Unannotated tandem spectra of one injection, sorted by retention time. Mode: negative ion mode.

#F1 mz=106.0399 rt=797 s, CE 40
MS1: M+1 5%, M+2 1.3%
Mz 61.7870 Int 49; Mz 65.0135 Int 78; Mz 75.5316 Int 51; Mz 80.9977 Int 51; Mz 106.0400 Int 100

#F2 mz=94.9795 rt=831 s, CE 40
Mz 59.3259 Int 19; Mz 78.9579 Int 100; Mz 78.9658 Int 38; Mz 79.9563 Int 63; Mz 84.4224 Int 21; Mz 88.3630 Int 17; Mz 90.3558 Int 18

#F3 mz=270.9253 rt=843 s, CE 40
Mz 72.0466 Int 14; Mz 122.9348 Int 14; Mz 135.1587 Int 14; Mz 217.9294 Int 100; Mz 226.2621 Int 16

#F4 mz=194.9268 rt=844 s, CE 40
Mz 56.5664 Int 10; Mz 62.6781 Int 10; Mz 96.9589 Int 100; Mz 112.7701 Int 8; Mz 114.5626 Int 8; Mz 115.4399 Int 13; Mz 133.8866 Int 11

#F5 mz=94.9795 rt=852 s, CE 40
Mz 76.9689 Int 100; Mz 94.9795 Int 45

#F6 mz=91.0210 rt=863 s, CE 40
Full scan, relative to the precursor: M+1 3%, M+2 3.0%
Mz 59.9662 Int 24; Mz 74.9895 Int 100; Mz 75.9610 Int 14; Mz 79.1026 Int 10; Mz 91.0209 Int 11

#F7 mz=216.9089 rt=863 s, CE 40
Mz 70.5747 Int 23; Mz 94.5030 Int 22; Mz 96.9590 Int 100; Mz 100.5635 Int 24; Mz 115.4446 Int 23

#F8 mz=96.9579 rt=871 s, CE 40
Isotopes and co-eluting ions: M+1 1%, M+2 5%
Mz 72.7882 Int 2; Mz 79.9562 Int 15; Mz 96.9590 Int 100

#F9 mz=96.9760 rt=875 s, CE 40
Mz 66.0353 Int 5; Mz 72.7895 Int 14; Mz 79.9562 Int 100

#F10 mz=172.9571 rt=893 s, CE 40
Mz 51.3084 Int 5; Mz 76.9693 Int 6; Mz 78.8151 Int 5; Mz 83.7290 Int 5; Mz 119.6763 Int 6; Mz 134.4621 Int 5; Mz 154.9464 Int 100; Mz 163.2969 Int 5; Mz 163.7554 Int 5; Mz 172.9577 Int 12

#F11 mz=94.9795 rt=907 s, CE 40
Mz 57.1459 Int 13; Mz 74.7912 Int 15; Mz 78.9579 Int 100; Mz 78.9657 Int 21; Mz 79.9561 Int 73

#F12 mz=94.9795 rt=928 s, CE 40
Mz 76.9689 Int 100; Mz 94.9795 Int 45

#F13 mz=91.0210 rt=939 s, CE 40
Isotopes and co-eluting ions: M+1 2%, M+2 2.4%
Mz 59.9662 Int 18; Mz 74.9896 Int 100; Mz 91.0212 Int 11

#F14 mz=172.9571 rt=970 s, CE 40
Mz 76.9692 Int 8; Mz 104.1162 Int 4; Mz 154.9464 Int 100; Mz 172.9574 Int 13

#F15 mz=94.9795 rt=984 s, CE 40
Mz 60.5050 Int 19; Mz 75.4562 Int 18; Mz 78.9577 Int 100; Mz 78.9657 Int 29; Mz 79.9562 Int 56; Mz 80.7414 Int 16; Mz 88.3862 Int 22

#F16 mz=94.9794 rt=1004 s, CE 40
Mz 76.9689 Int 100; Mz 94.9795 Int 55

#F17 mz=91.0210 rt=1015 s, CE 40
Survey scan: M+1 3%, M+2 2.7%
Mz 59.9662 Int 20; Mz 74.9896 Int 100; Mz 75.9614 Int 8; Mz 91.0206 Int 9

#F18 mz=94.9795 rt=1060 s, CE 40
Mz 78.9420 Int 19; Mz 78.9579 Int 100; Mz 78.9658 Int 33; Mz 79.9565 Int 51

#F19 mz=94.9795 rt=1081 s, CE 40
Mz 76.9688 Int 100; Mz 94.9794 Int 49

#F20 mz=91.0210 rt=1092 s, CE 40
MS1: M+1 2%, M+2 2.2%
Mz 59.9663 Int 37; Mz 74.9895 Int 100; Mz 75.9611 Int 19; Mz 91.0211 Int 11

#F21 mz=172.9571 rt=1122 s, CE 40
Mz 68.9821 Int 4; Mz 76.9688 Int 4; Mz 154.9465 Int 100; Mz 172.9574 Int 15

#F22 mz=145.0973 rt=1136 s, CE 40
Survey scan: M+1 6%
Mz 55.5789 Int 20; Mz 56.5671 Int 22; Mz 78.6573 Int 22; Mz 87.3211 Int 20; Mz 112.7908 Int 21; Mz 124.3267 Int 23; Mz 145.0977 Int 100

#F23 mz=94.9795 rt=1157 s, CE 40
Mz 76.9688 Int 100; Mz 94.9795 Int 50

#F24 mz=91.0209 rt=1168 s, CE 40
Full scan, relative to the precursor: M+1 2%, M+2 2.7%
Mz 51.1969 Int 7; Mz 56.7974 Int 7; Mz 59.9662 Int 18; Mz 74.9896 Int 100

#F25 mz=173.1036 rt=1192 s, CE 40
Mz 69.8807 Int 6; Mz 110.0113 Int 7; Mz 131.0815 Int 100; Mz 133.8854 Int 8; Mz 154.9465 Int 18; Mz 173.1035 Int 9

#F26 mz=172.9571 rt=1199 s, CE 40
Mz 50.9178 Int 4; Mz 76.9690 Int 6; Mz 131.0820 Int 5; Mz 154.9465 Int 100; Mz 172.9570 Int 14

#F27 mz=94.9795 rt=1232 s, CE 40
Mz 76.9689 Int 100; Mz 94.9794 Int 48

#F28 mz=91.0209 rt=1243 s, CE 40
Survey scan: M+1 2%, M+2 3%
Mz 52.9874 Int 7; Mz 54.9187 Int 7; Mz 59.9661 Int 28; Mz 74.9896 Int 100; Mz 79.0093 Int 8

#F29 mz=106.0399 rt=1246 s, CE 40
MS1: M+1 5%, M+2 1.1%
Mz 55.0013 Int 29; Mz 55.1738 Int 28; Mz 61.8060 Int 31; Mz 69.1461 Int 30; Mz 83.5624 Int 31; Mz 98.5680 Int 28; Mz 102.1526 Int 36; Mz 106.0399 Int 100

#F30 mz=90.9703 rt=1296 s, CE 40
Mz 51.7013 Int 15; Mz 59.9663 Int 26; Mz 74.9896 Int 100; Mz 78.2942 Int 17

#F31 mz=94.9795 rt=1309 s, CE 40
Mz 76.9689 Int 100; Mz 94.9795 Int 53

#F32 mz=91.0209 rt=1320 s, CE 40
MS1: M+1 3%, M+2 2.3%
Mz 59.9661 Int 22; Mz 74.9896 Int 100; Mz 75.9611 Int 13; Mz 91.0213 Int 10

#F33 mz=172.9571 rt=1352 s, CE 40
Mz 75.9668 Int 5; Mz 154.9466 Int 100; Mz 154.9595 Int 16; Mz 172.9569 Int 14

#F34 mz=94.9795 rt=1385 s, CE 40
Mz 76.9688 Int 100; Mz 94.9795 Int 47

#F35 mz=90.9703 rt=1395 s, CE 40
Mz 52.5614 Int 17; Mz 59.9661 Int 23; Mz 74.9897 Int 100; Mz 90.9702 Int 55

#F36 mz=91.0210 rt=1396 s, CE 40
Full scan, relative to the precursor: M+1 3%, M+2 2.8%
Mz 59.9661 Int 21; Mz 74.9896 Int 100; Mz 91.0210 Int 11

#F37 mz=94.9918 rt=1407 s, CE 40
Mz 76.9689 Int 100; Mz 94.9917 Int 26

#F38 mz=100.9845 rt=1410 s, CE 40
Mz 58.0028 Int 98; Mz 60.9769 Int 100; Mz 86.7347 Int 88; Mz 88.3864 Int 96

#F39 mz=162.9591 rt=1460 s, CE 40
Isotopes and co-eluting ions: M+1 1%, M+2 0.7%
Mz 56.9946 Int 100; Mz 122.9671 Int 19; Mz 140.9767 Int 32; Mz 162.9590 Int 10

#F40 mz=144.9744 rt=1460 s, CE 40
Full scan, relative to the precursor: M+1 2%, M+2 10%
Mz 50.2605 Int 77; Mz 55.2385 Int 81; Mz 93.4071 Int 98; Mz 115.4374 Int 96; Mz 129.7151 Int 100

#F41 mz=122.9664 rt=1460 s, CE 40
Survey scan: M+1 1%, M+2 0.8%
Mz 51.2708 Int 24; Mz 51.3586 Int 23; Mz 56.9946 Int 100; Mz 58.6004 Int 23; Mz 59.9840 Int 49; Mz 83.1767 Int 23; Mz 91.8265 Int 24; Mz 102.4113 Int 25

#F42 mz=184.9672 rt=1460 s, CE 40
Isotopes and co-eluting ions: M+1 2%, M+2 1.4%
Mz 97.9135 Int 82; Mz 112.0207 Int 80; Mz 133.8901 Int 100

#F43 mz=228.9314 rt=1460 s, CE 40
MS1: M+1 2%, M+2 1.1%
Mz 59.9842 Int 29; Mz 72.0742 Int 25; Mz 73.9558 Int 25; Mz 98.0660 Int 27; Mz 132.0521 Int 25; Mz 186.9929 Int 32; Mz 188.9379 Int 58; Mz 206.9478 Int 54; Mz 218.9391 Int 100; Mz 226.2656 Int 39

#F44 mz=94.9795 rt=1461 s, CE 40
Mz 76.9689 Int 100; Mz 94.9795 Int 48

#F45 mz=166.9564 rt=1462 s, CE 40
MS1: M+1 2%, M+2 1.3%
Mz 54.6979 Int 34; Mz 62.6789 Int 45; Mz 74.2950 Int 39; Mz 87.3677 Int 44; Mz 89.3475 Int 41; Mz 122.9663 Int 99; Mz 136.9243 Int 36; Mz 140.9769 Int 100

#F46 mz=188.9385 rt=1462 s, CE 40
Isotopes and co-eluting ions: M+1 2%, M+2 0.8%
Mz 56.9946 Int 99; Mz 59.9841 Int 70; Mz 162.9413 Int 10; Mz 162.9590 Int 16; Mz 169.0095 Int 11; Mz 188.9388 Int 100

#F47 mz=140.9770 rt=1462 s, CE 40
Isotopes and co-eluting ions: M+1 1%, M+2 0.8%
Mz 50.0408 Int 60; Mz 51.6451 Int 63; Mz 62.6777 Int 72; Mz 74.9925 Int 100; Mz 75.1708 Int 68; Mz 103.8924 Int 68

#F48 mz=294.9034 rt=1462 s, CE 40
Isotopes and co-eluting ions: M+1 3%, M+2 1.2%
Mz 50.6591 Int 18; Mz 51.3076 Int 18; Mz 54.0591 Int 16; Mz 83.2879 Int 16; Mz 100.5646 Int 20; Mz 169.7501 Int 15; Mz 180.5878 Int 16; Mz 217.4780 Int 100; Mz 226.2709 Int 22; Mz 239.2265 Int 17

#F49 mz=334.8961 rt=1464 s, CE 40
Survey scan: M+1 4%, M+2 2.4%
Mz 136.9940 Int 11; Mz 162.0329 Int 10; Mz 216.0775 Int 100; Mz 226.2646 Int 13; Mz 279.3508 Int 10; Mz 334.8965 Int 22

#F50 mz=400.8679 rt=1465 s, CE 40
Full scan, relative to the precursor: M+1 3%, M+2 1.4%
Mz 85.2173 Int 25; Mz 88.3829 Int 32; Mz 100.5606 Int 26; Mz 103.7885 Int 28; Mz 165.5747 Int 31; Mz 195.1459 Int 32; Mz 219.6651 Int 100; Mz 334.1678 Int 29; Mz 353.5294 Int 35; Mz 400.8701 Int 64

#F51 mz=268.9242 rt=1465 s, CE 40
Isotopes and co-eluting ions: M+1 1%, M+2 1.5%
Mz 60.0712 Int 52; Mz 152.1320 Int 48; Mz 157.1232 Int 81; Mz 186.9957 Int 53; Mz 224.7504 Int 100; Mz 226.2733 Int 58

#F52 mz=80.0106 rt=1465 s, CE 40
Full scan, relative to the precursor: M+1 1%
Mz 54.0288 Int 79; Mz 61.0626 Int 77; Mz 66.8852 Int 95; Mz 76.0752 Int 100

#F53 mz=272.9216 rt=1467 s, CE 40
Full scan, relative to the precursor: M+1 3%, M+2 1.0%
Mz 53.6439 Int 9; Mz 55.4587 Int 11; Mz 78.2963 Int 9; Mz 82.0286 Int 10; Mz 102.1688 Int 10; Mz 115.4472 Int 14; Mz 147.9941 Int 10; Mz 187.0033 Int 14; Mz 216.6861 Int 100

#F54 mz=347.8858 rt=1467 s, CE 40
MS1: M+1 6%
Mz 65.6465 Int 12; Mz 96.3966 Int 12; Mz 98.9621 Int 12; Mz 104.2830 Int 12; Mz 133.8831 Int 17; Mz 137.5941 Int 12; Mz 215.7034 Int 50; Mz 215.7299 Int 100; Mz 221.5615 Int 13; Mz 226.2655 Int 15

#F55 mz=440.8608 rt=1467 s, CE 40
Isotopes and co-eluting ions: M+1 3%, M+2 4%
Mz 63.1690 Int 15; Mz 115.4466 Int 24; Mz 124.2562 Int 17; Mz 216.4293 Int 65; Mz 216.4557 Int 100; Mz 279.3505 Int 23; Mz 400.8665 Int 35; Mz 437.4799 Int 18

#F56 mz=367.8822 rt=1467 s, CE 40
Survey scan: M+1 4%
Mz 110.8616 Int 16; Mz 216.0358 Int 15; Mz 217.1747 Int 18; Mz 217.1993 Int 100; Mz 226.2654 Int 16; Mz 241.1666 Int 15

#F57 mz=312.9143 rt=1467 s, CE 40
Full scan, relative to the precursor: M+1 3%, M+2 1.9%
Mz 50.0671 Int 15; Mz 59.0741 Int 14; Mz 64.0243 Int 13; Mz 151.0538 Int 12; Mz 217.1888 Int 100; Mz 279.3427 Int 22

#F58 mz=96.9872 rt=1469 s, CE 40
Mz 56.9946 Int 100; Mz 58.9170 Int 11; Mz 78.9657 Int 20

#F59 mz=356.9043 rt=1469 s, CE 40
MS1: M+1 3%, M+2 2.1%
Mz 51.4087 Int 10; Mz 72.8548 Int 9; Mz 115.4447 Int 13; Mz 121.7044 Int 11; Mz 133.8891 Int 12; Mz 155.4811 Int 9; Mz 216.3261 Int 100; Mz 226.2762 Int 10; Mz 310.4052 Int 10; Mz 355.3685 Int 12

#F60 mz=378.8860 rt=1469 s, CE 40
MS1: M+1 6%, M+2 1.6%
Mz 53.0591 Int 86; Mz 68.0514 Int 94; Mz 132.0342 Int 98; Mz 160.9399 Int 96; Mz 172.1302 Int 100

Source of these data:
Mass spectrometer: Thermo Q Exactive Orbitrap
Study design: Cell culture medium (DMEM with 10% fetal bovine serum) was treated with or without hydrogen peroxide to find catabolic products of tryptophan. The metabolomes of treated and untreated medium were compared by untargeted LC-MS.
Material: DMEM with 10% fetal bovine serum
Run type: medium control
Run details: group: DON; chromatography: HILIC; SeQuant ZIC-pHILIC 5um polymer, 150x2.1mm
Data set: Identifying a tryptophan derivative in hydrogen peroxide-treated cell culture medium
